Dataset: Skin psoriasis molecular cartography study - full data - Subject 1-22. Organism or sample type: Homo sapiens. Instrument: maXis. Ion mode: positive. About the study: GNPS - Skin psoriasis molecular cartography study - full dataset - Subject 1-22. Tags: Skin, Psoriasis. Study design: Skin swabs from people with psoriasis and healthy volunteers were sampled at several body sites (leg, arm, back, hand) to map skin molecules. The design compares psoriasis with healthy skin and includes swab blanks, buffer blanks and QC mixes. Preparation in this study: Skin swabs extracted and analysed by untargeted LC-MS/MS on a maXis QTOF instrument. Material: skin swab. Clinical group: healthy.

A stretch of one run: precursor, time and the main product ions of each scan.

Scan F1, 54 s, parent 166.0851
- over 60%: 120.0793 166.0858
- 5 to 25%: 84.9604 121.0826 131.0533 143.9951 149.0605 162.0013

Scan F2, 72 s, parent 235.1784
- over 60%: 86.0926 165.0877
- 25 to 60%: 176.0322 192.9469

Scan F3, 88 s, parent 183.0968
- over 60%: 183.0977
- 25 to 60%: 159.9660
- 5 to 25%: 97.9687 141.9566 165.0841 177.9795
- up to 5%: 95.0518 163.9387

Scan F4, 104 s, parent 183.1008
- over 60%: 183.0984
- 5 to 25%: 98.9656 131.9768 141.9612 155.1120 159.9703
- up to 5%: 124.0378 141.0217 143.0940 158.0089 160.9734 166.1213 178.8486

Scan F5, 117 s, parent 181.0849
- over 60%: 181.0812
- 5 to 25%: 97.9664 141.9555 158.9664 159.9654 163.0830

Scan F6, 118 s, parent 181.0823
- over 60%: 181.0817
- 5 to 25%: 82.0276 97.9674 153.0934 157.9731 159.9498 165.0890 165.1114 175.9806

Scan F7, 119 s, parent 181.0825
- over 60%: 181.0820
- 5 to 25%: 97.9708 131.9728 157.9731 159.9741 177.9808
- up to 5%: 103.0339

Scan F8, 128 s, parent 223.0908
- over 60%: 147.1161 181.0661 182.9826 201.9775

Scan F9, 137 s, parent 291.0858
- over 60%: 139.0378 291.0823
- 25 to 60%: 123.0428 207.0630
- 5 to 25%: 147.0397 165.0524 166.0585 177.0549 256.0953 264.0168 265.0825 289.0729 289.1241
- up to 5%: 166.0150

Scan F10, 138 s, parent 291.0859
- over 60%: 123.0446 139.0398 291.0833
- 25 to 60%: 165.0558 273.0728
- 5 to 25%: 140.0399 161.0583 169.0481 179.0650 189.0485 207.0700 217.0996 250.0853 274.0796
- up to 5%: 207.0962

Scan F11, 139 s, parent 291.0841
- over 60%: 291.0822
- 25 to 60%: 123.0410 139.0396 165.0599
- 5 to 25%: 140.0402 163.0376 203.0711 207.0681 208.0731 228.0777 247.0726 257.1416 263.0376 289.1193
- up to 5%: 179.7957

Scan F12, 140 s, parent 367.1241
- over 60%: 321.1209
- 5 to 25%: 98.0604 135.1067 167.0783 191.0687 203.1276 233.0656 251.0670 251.0885 252.0888 265.0405 272.8768 277.0844 279.0992 307.1166 322.3331 324.2006 327.0386 332.0477 333.1320 345.0474 359.2361 365.1844 367.1242
- up to 5%: 322.1203

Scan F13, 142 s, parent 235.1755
- over 60%: 235.1779
- 5 to 25%: 86.0961 87.0456 87.0981 117.0892 181.0166 183.1320 201.1438 217.1501 218.1007 229.9930
- up to 5%: 233.1887

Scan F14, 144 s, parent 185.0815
- over 60%: 185.0784
- 5 to 25%: 98.9878 143.0679 153.0549 154.0640 157.0886 163.1143 168.0694 169.0907 170.0514

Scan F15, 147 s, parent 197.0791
- over 60%: 151.0397 179.0688 197.0778
- 25 to 60%: 125.0617 163.0786
- 5 to 25%: 105.0682 153.0481 172.9759 174.9653 180.0736 181.0913 192.9866

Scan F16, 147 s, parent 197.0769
- over 60%: 197.0799
- 25 to 60%: 151.0387 179.0693
- 5 to 25%: 111.0392 112.0497 125.0628 181.1230

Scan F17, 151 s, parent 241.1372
- over 60%: 241.1380
- 5 to 25%: 111.0404 165.0902 176.0806 177.0166 178.1326 195.0599 207.1393 223.1324

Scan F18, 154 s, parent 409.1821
- over 60%: 409.1844
- 5 to 25%: 209.0623 281.0416 407.1845
- up to 5%: 140.0696 232.0809 251.0596 252.9809 345.1845 347.1124 382.9053 392.1706 399.2090

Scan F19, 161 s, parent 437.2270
- over 60%: 437.2331
- 5 to 25%: 137.0623 179.0409
- up to 5%: 111.0765 139.0425 153.0554 176.0699 181.0492 226.0670 253.1083 277.0913 303.0754 313.2021 343.1495 373.1022 377.1171 383.1034 400.1456 419.0800 421.1844 435.2188

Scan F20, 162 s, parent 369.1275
- over 60%: 369.1241
- 5 to 25%: 133.0806 165.0873 167.0666 205.0186 209.0688 235.0240 243.0384 257.0632 285.0996 308.8514 309.1306 349.1895 367.1344
- up to 5%: 223.0950 312.9951 351.1823

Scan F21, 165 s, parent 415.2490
- over 60%: 415.2539
- 5 to 25%: 89.0613 120.0827 133.0847 134.0887 177.1136 194.1089 195.1366 215.0548 219.1089 224.9439 258.0603 260.1295 331.0956 353.2197 367.1271 374.0797
- up to 5%: 236.9987 301.1448 335.1520 370.1067 407.9016

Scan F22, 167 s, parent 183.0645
- over 60%: 183.0627
- 25 to 60%: 95.0506 123.0449 155.0739
- 5 to 25%: 113.9649 137.0981 170.0536

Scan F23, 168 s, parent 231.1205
- over 60%: 231.1198
- 25 to 60%: 157.0872
- 5 to 25%: 119.9601 185.1189 195.1042 213.1117 219.0158

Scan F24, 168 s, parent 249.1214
- over 60%: 213.1129 231.1175
- 25 to 60%: 113.0597 161.0105 176.1110 187.0723
- 5 to 25%: 107.0454 157.0817 159.0927 161.0981 173.0034 174.0668 177.0490 188.0864 194.0909 195.0959 205.0792 213.0028 214.0325 220.1057 221.1288 231.7423 234.0972

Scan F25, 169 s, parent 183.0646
- over 60%: 183.0624
- 25 to 60%: 155.0706
- 5 to 25%: 123.0412 155.1070 159.9677 165.0887

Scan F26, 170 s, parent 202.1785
- over 60%: 143.1088 202.1811
- 25 to 60%: 185.1111
- 5 to 25%: 101.0574 167.0676 167.1085
- up to 5%: 196.2218

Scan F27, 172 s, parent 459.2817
- over 60%: 133.0860 177.1097
- 5 to 25%: 134.0880 151.0334 175.0958 177.8655 179.1147 219.1169 223.1515 233.1120 238.9933 239.1551 243.1305 264.0901 266.1703 289.0698 301.1372 327.1721 352.0931 353.2175 356.7945 371.2238 395.1929 416.2545 439.2260 443.0947 445.1283 457.1945
- up to 5%: 266.0577

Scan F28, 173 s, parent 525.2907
- over 60%: 525.2888
- 5 to 25%: 267.1581
- up to 5%: 151.0366 167.0729 181.0440 182.0950 183.0968 216.1090 219.0978 220.1013 221.1121 251.1205 253.0836 266.1119 267.0838 268.1548 271.0873 272.1175 281.1288 282.1440 283.0749 292.1475 293.1334 295.1476 295.1875 307.1471 325.1346 341.0876 343.1060 351.0240 437.2576 484.1715 509.0066 522.1302 522.3334 523.2427

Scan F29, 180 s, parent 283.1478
- over 60%: 283.1495
- 5 to 25%: 95.0883 101.0592 103.0365 123.0400 134.0930 151.0764 181.0425 189.0888 225.1027 237.1520 247.1297 263.1126 265.0997 265.1432 266.1804 267.1579 281.0997
- up to 5%: 184.1018

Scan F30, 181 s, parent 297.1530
- over 60%: 279.1363
- 25 to 60%: 223.0718 237.0886 297.1490
- 5 to 25%: 103.0719 105.0364 152.0602 158.1077 159.1386 165.0827 168.0610 171.0806 184.0920 189.0684 197.0584 199.0746 211.0802 218.1030 219.0762 220.0845 220.1207 223.1101 234.1049 235.1028 238.0938 239.1029 250.0578 251.1069 251.1479 253.1635 258.2491 261.1266 280.1577 287.0562 295.1315
- up to 5%: 225.0861

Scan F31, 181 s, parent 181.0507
- over 60%: 181.0474
- 5 to 25%: 138.0255 157.9730

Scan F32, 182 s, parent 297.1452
- over 60%: 279.1393
- 25 to 60%: 207.0777 221.0926 237.0917 251.1003 295.1684
- 5 to 25%: 79.9402 129.0411 183.0787 184.0817 199.0723 202.1248 205.0569 206.0684 210.9861 211.0728 211.1331 213.0881 218.0732 223.0775 225.0818 226.0909 228.0942 232.0922 238.0964 239.1176 251.1444 252.1207 256.2646 259.1085 261.1274 262.1250 268.1380 275.1005 277.1149 295.1297

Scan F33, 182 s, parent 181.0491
- over 60%: 181.0472
- 5 to 25%: 111.0357 138.0265 153.0491 163.0353 165.0907
- up to 5%: 168.9783

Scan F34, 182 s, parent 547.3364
- over 60%: 133.0842 177.1094 547.3370
- 25 to 60%: 131.0681 545.2018
- 5 to 25%: 87.0471 89.0617 151.1111 177.1604 178.1193 191.1358 221.1318 222.1410 236.9612 239.1399 249.0384 255.0554 258.9641 265.0909 273.1632 277.1070 283.1629 287.1743 319.1591 327.1882 353.2334 359.1004 381.0632 384.1747 399.0745 403.1592 433.0702 443.1689 498.1557 510.1112 517.1155

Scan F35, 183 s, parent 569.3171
- over 60%: 569.3171
- 5 to 25%: 249.1109 267.1215
- up to 5%: 133.0805 159.0749 172.0607 173.9703 181.0485 182.0619 201.0957 207.0623 223.1436 250.0852 251.1250 252.1361 258.0431 268.1306 285.0797 289.0970 299.1032 307.1462 311.1656 314.1315 315.0441 351.1718 352.1866 357.0482 361.1205 370.1268 387.1421 393.0254 457.0973 483.2813 506.1334 557.1312 567.3464

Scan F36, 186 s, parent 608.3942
- over 60%: 89.0582 133.0879 267.1522 591.3558
- 25 to 60%: 177.1131 178.1068 183.0544 217.0876 221.1276 251.1269 257.9912 269.1137 281.1313 295.0533 301.1391 309.1803 365.1461 381.1810 406.0856 407.2024 409.0318 565.2157 593.3337 593.3552 606.3059
- 5 to 25%: 213.9801 268.1744 313.0828 337.1530 355.2082 365.1886 367.9516 397.1785 442.2538 528.7939 571.3376

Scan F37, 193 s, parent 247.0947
- over 60%: 247.0928
- 5 to 25%: 186.1479 188.0801 229.1217

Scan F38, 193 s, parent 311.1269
- over 60%: 219.0784 237.0880 309.1655 311.1224
- 25 to 60%: 190.1222 211.0753 228.0827 245.0478 265.1133 293.1272
- 5 to 25%: 97.0295 113.0588 127.1061 170.0368 175.1594 178.0845 179.0914 181.1392 191.0763 193.0482 193.1252 218.0702 223.0810 238.0852 242.0992 247.0916 248.0708 249.0856 250.0883 253.0965 268.1149 273.0845 275.1122 276.1059 291.1006 295.1272

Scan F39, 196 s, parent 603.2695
- over 60%: 415.1650
- 25 to 60%: 263.0792
- 5 to 25%: 227.0597 245.0685 416.1677
- up to 5%: 131.0669 137.0612 175.1021 181.0479 181.1241 189.0772 197.0640 197.0870 205.2433 209.0475 246.0733 254.1064 264.0770 267.1516 281.0892 319.1650 323.1574 331.1191 339.1118 343.1017 412.2066 417.1708 433.1753 434.1971 440.1586

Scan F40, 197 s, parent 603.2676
- over 60%: 415.1647
- 25 to 60%: 227.0574
- 5 to 25%: 181.0461 245.0692 246.0755 263.0807 264.0808 416.1616 417.1715 433.1743
- up to 5%: 139.0378 167.0719 168.0734 173.0533 183.0688 195.0118 201.0479 217.0812 233.0757 249.0590 262.1250 265.0817 269.0911 307.1577 343.1833 344.1072 379.1347 387.0962 397.1672 415.4919 417.1382 439.1403 441.1440 476.1076 585.3013 601.2551
